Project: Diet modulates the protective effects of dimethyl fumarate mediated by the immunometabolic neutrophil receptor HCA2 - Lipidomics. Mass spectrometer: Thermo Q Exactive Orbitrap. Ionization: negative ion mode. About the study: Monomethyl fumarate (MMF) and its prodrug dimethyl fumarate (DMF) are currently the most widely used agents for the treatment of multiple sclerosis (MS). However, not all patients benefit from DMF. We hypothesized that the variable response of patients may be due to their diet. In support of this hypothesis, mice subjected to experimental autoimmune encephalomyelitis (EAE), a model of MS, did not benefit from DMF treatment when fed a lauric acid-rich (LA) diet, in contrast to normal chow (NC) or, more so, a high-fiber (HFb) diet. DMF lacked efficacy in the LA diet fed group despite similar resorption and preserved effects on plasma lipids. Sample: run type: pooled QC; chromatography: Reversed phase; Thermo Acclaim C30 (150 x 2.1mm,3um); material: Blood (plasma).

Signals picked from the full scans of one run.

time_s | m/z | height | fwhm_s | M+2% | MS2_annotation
588 | 1089.515 | 4.6e5 | 16 | - |
597 | 861.552 | 8.4e6 | 13 | 16 |
597 | 840.578 | 2.9e6 | 16 | - | PC 37:4, C45H82NO8P [M+HCOO]-
597 | 851.631 | 1.7e6 | 16 | 14 |
597 | 929.540 | 9.7e5 | 14 | 17 | C46H83NaO15P-
597 | 997.527 | 4.1e5 | 14 | - |
602 | 709.555 | 3.4e6 | 11 | 9 |
602 | 777.543 | 5.1e5 | 14 | - |
605 | 848.548 | 8.3e5 | 14 | - |
605 | 764.527 | 5.6e5 | 14 | - | C43H76NO8P [M-H]-
613 | 812.584 | 4.5e6 | 18 | 15 |
613 | 752.561 | 5.9e5 | 16 | 11 |
613 | 786.568 | 5.7e5 | 18 | - |
613 | 806.536 | 4.8e5 | 16 | - |
613 | 880.570 | 4.7e5 | 12 | 18 |
616 | 473.400 | 3.7e7 | 13 | 6 | C31H53O3-
616 | 816.578 | 6.4e6 | 16 | 14 | PC 35:2, C43H82NO8P [M+HCOO]-
616 | 838.598 | 4.4e6 | 17 | 14 |
616 | 947.809 | 3.5e6 | 13 | - | C62H107O6-
616 | 519.406 | 3.3e6 | 13 | - |
616 | 722.515 | 1.7e6 | 13 | - | C41H74NO7P [M-H]-
616 | 842.593 | 8.9e5 | 17 | - |
616 | 1512.106 | 8.5e5 | 10 | - |
616 | 756.556 | 7.8e5 | 16 | - | C42H80NO8P [M-H]-
616 | 884.565 | 6.8e5 | 16 | - |
616 | 509.377 | 5.9e5 | 13 | - |
616 | 906.585 | 5.1e5 | 13 | - |
616 | 952.553 | 4.3e5 | 16 | - |
616 | 1074.673 | 4.1e5 | 13 | - |
616 | 293.176 | 3.9e5 | 37 | - |
619 | 828.578 | 1.8e7 | 18 | - |
619 | 1092.731 | 6.7e6 | 14 | 27 |
619 | 1082.703 | 3.8e6 | 17 | 51 |
619 | 664.329 | 3.3e6 | 17 | 10 |
619 | 678.381 | 2.1e6 | 14 | 10 |
619 | 896.564 | 2.0e6 | 14 | 17 |
619 | 654.300 | 2.0e6 | 17 | 34 |
619 | 768.556 | 1.9e6 | 18 | 13 | C43H80NO8P [M-H]-
619 | 619.331 | 1.7e6 | 17 | 8 |
619 | 964.552 | 1.2e6 | 14 | - |
619 | 678.345 | 1.1e6 | 17 | 10 |
619 | 1294.902 | 9.9e5 | 17 | - |
619 | 668.352 | 8.9e5 | 17 | 33 |
619 | 609.302 | 8.5e5 | 17 | 31 |
619 | 774.530 | 8.2e5 | 18 | - |
619 | 866.502 | 7.4e5 | 17 | - |
619 | 922.580 | 7.4e5 | 27 | 19 |
619 | 644.271 | 7.2e5 | 17 | 60 |
619 | 1032.540 | 6.8e5 | 17 | 18 |
619 | 1106.787 | 5.7e5 | 10 | - |
619 | 748.530 | 5.0e5 | 18 | - |
619 | 1100.527 | 3.9e5 | 17 | 20 |
623 | 794.572 | 4.9e5 | 23 | - |
627 | 878.593 | 3.3e7 | 18 | 18 | PC 40:6, C48H84NO8P [M+HCOO]-
627 | 946.580 | 3.3e6 | 18 | 20 | C50H86NNaO12P-
627 | 887.566 | 2.6e6 | 18 | 16 | PI 38:3, C47H85O13P [M-H]-
627 | 1014.569 | 1.5e6 | 18 | 18 |
627 | 911.567 | 1.1e6 | 14 | - | PI 40:5, C49H85O13P [M-H]-
627 | 1082.555 | 7.7e5 | 15 | - |
627 | 1024.522 | 6.8e5 | 15 | 27 |
627 | 1092.510 | 5.9e5 | 15 | - |
627 | 904.608 | 4.6e5 | 18 | - |
627 | 1150.542 | 4.0e5 | 15 | - |
631 | 775.598 | 3.1e6 | 17 | 13 | SM 36:1;O2, C41H83N2O6P [M+HCOO]-
631 | 1452.858 | 1.2e6 | 14 | 36 |
631 | 788.582 | 1.2e6 | 17 | 12 |
631 | 582.511 | 8.6e5 | 14 | - |
631 | 846.548 | 8.3e5 | 13 | - |
631 | 715.576 | 7.2e5 | 17 | - |
634 | 778.561 | 1.2e7 | 17 | 12 |
634 | 824.545 | 8.4e6 | 13 | 15 |
634 | 718.540 | 2.0e6 | 17 | 10 |
634 | 1426.841 | 1.0e6 | 14 | 33 |
634 | 892.534 | 7.8e5 | 13 | - |
634 | 914.536 | 4.1e5 | 13 | - |
637 | 1538.135 | 8.9e5 | 14 | 47 |
637 | 1638.167 | 8.3e5 | 14 | - |
637 | 1076.527 | 4.3e5 | 21 | - |
637 | 1584.121 | 4.2e5 | 14 | - |
640 | 804.577 | 1.8e8 | 17 | 13 |
640 | 744.555 | 2.5e7 | 17 | 11 |
640 | 1564.151 | 1.2e7 | 17 | 50 |
640 | 872.564 | 8.7e6 | 17 | 14 |
640 | 1632.138 | 4.1e6 | 17 | 53 |
640 | 1700.127 | 2.0e6 | 17 | 47 |
640 | 2323.718 | 1.7e6 | 11 | 101 |
640 | 818.594 | 1.5e6 | 14 | 15 |
640 | 2391.705 | 1.1e6 | 17 | 103 |
640 | 1768.115 | 7.9e5 | 17 | 54 |
640 | 1710.080 | 7.4e5 | 14 | 54 |
640 | 794.546 | 7.3e5 | 14 | 32 |
640 | 2459.689 | 7.3e5 | 14 | 106 |
640 | 848.603 | 5.0e5 | 17 | - |
640 | 821.566 | 4.4e5 | 17 | - |
640 | 2527.679 | 4.2e5 | 14 | 87 |
640 | 886.579 | 3.8e5 | 17 | - |
644 | 940.551 | 2.5e6 | 24 | 16 |
644 | 950.507 | 1.4e6 | 17 | 20 |
644 | 1008.539 | 9.8e5 | 24 | 21 |
644 | 1018.494 | 9.5e5 | 17 | 21 |
644 | 964.522 | 6.2e5 | 17 | - |
644 | 1778.066 | 5.8e5 | 14 | - |
644 | 1086.481 | 5.2e5 | 21 | - |
644 | 745.503 | 4.6e5 | 17 | - |
648 | 1590.166 | 2.0e6 | 18 | 51 |
648 | 1478.872 | 1.3e6 | 15 | 41 |
648 | 1658.155 | 9.9e5 | 18 | 50 |
648 | 1726.143 | 5.5e5 | 18 | - |
651 | 1750.143 | 8.5e5 | 20 | - |
651 | 790.540 | 7.2e5 | 13 | - |
651 | 827.627 | 4.3e5 | 14 | - |
651 | 2442.723 | 4.1e5 | 21 | - |
655 | 800.545 | 4.5e6 | 16 | - |
655 | 1614.167 | 3.9e6 | 13 | 55 |
655 | 1682.157 | 1.7e6 | 16 | - |
655 | 2423.750 | 5.2e5 | 12 | - |
658 | 854.593 | 1.9e8 | 16 | 16 | PC 38:4, C46H84NO8P [M+HCOO]-
658 | 794.571 | 1.6e7 | 16 | 13 |
658 | 922.580 | 1.1e7 | 16 | 16 |
658 | 1664.184 | 1.0e7 | 12 | 58 |
658 | 1732.170 | 4.0e6 | 16 | 59 |
658 | 880.607 | 2.4e6 | 23 | 19 |
658 | 1000.522 | 1.9e6 | 23 | 22 |
658 | 868.607 | 1.8e6 | 20 | 17 | C47H86NO8P [M+HCOO]-
658 | 1800.158 | 1.7e6 | 16 | 62 |
658 | 2473.762 | 1.2e6 | 12 | - |
658 | 2541.749 | 9.4e5 | 16 | - |
658 | 844.564 | 8.7e5 | 16 | 46 |
658 | 2609.732 | 6.4e5 | 16 | - |
658 | 1810.112 | 6.1e5 | 16 | 72 |
658 | 898.619 | 5.9e5 | 16 | - |
658 | 1014.537 | 5.5e5 | 16 | - |
658 | 871.579 | 4.7e5 | 23 | - |
658 | 1878.098 | 4.7e5 | 16 | 73 |
658 | 838.596 | 4.4e5 | 25 | - |
658 | 936.596 | 4.4e5 | 16 | - |
661 | 990.568 | 2.9e6 | 19 | 16 |
661 | 832.551 | 2.4e6 | 13 | 18 |
661 | 1068.510 | 9.1e5 | 19 | 24 |
661 | 1868.145 | 7.1e5 | 16 | 73 |
661 | 438.098 | 6.6e5 | 13 | - |
661 | 748.530 | 4.1e5 | 12 | - |
663 | 1058.554 | 1.3e6 | 19 | - |
663 | 1452.857 | 4.9e5 | 12 | - |
663 | 1697.160 | 4.5e5 | 15 | 58 |
663 | 361.163 | 4.3e5 | 71 | - |
663 | 1136.497 | 4.3e5 | 16 | 34 |
663 | 1126.541 | 4.2e5 | 13 | - |
667 | 887.566 | 1.1e7 | 13 | 15 |
667 | 955.554 | 9.5e5 | 13 | - | C48H85NaO15P-
670 | 1708.171 | 1.4e6 | 12 | 61 |
670 | 853.645 | 7.4e5 | 12 | - |
670 | 1673.160 | 6.4e5 | 11 | 79 |
670 | 1776.155 | 6.0e5 | 15 | 50 |
670 | 716.523 | 5.0e5 | 15 | - |
673 | 1640.183 | 3.0e6 | 15 | 77 |
673 | 2494.751 | 6.1e5 | 11 | - |
673 | 2425.764 | 5.9e5 | 14 | - |
673 | 912.594 | 5.9e5 | 20 | - | C47H88NNaO12P-
673 | 1590.168 | 5.7e5 | 14 | 58 |
675 | 830.593 | 3.0e8 | 17 | 14 | PC 36:2, C44H84NO8P [M+HCOO]-
675 | 770.571 | 3.3e7 | 17 | 13 |
675 | 1616.183 | 2.6e7 | 14 | 53 |
675 | 898.580 | 1.3e7 | 23 | 15 | C46H86NNaO12P-
675 | 1684.171 | 6.6e6 | 20 | 57 |
675 | 2401.766 | 4.4e6 | 11 | 104 |
675 | 844.607 | 2.9e6 | 17 | 15 | PC 36:2, C44H84NO8P [M+CH3COO]-
675 | 1752.158 | 2.2e6 | 23 | 57 |
675 | 2469.750 | 2.2e6 | 14 | - |
675 | 820.563 | 1.1e6 | 20 | 45 |
675 | 2537.735 | 9.9e5 | 17 | - |
675 | 874.617 | 8.4e5 | 20 | 15 |
675 | 847.582 | 5.7e5 | 23 | - |
675 | 771.517 | 5.7e5 | 11 | - |
675 | 1606.156 | 4.1e5 | 14 | 86 |
679 | 976.523 | 2.2e6 | 23 | 22 |
679 | 1762.113 | 1.1e6 | 14 | 65 |
679 | 581.526 | 4.9e5 | 12 | - |
681 | 1044.512 | 9.2e5 | 29 | 27 |
681 | 990.537 | 7.2e5 | 17 | 18 |
681 | 1830.101 | 6.1e5 | 20 | 56 |
681 | 850.562 | 4.8e5 | 12 | - |
681 | 2605.721 | 4.3e5 | 27 | - |
685 | 766.540 | 5.6e6 | 12 | 13 |
685 | 966.568 | 3.5e6 | 31 | 16 |
685 | 1820.145 | 9.4e5 | 25 | 65 |
685 | 1552.132 | 6.1e5 | 12 | - |
685 | 1888.133 | 5.3e5 | 16 | 60 |
685 | 834.527 | 4.9e5 | 11 | - |
688 | 863.566 | 2.0e6 | 13 | 13 | PI 36:1, C45H85O13P [M-H]-
688 | 834.566 | 1.2e6 | 16 | 15 |
688 | 438.098 | 6.5e5 | 14 | - |
688 | 1466.874 | 5.4e5 | 13 | 34 |
690 | 1034.556 | 1.7e6 | 23 | 18 |
690 | 1102.544 | 9.3e5 | 22 | 24 |
692 | 808.553 | 2.6e6 | 16 | 15 |
692 | 1170.532 | 5.7e5 | 22 | - |
692 | 1112.499 | 5.3e5 | 25 | 27 |
694 | 471.385 | 1.5e6 | 11 | 6 |
703 | 742.542 | 3.1e6 | 14 | - |
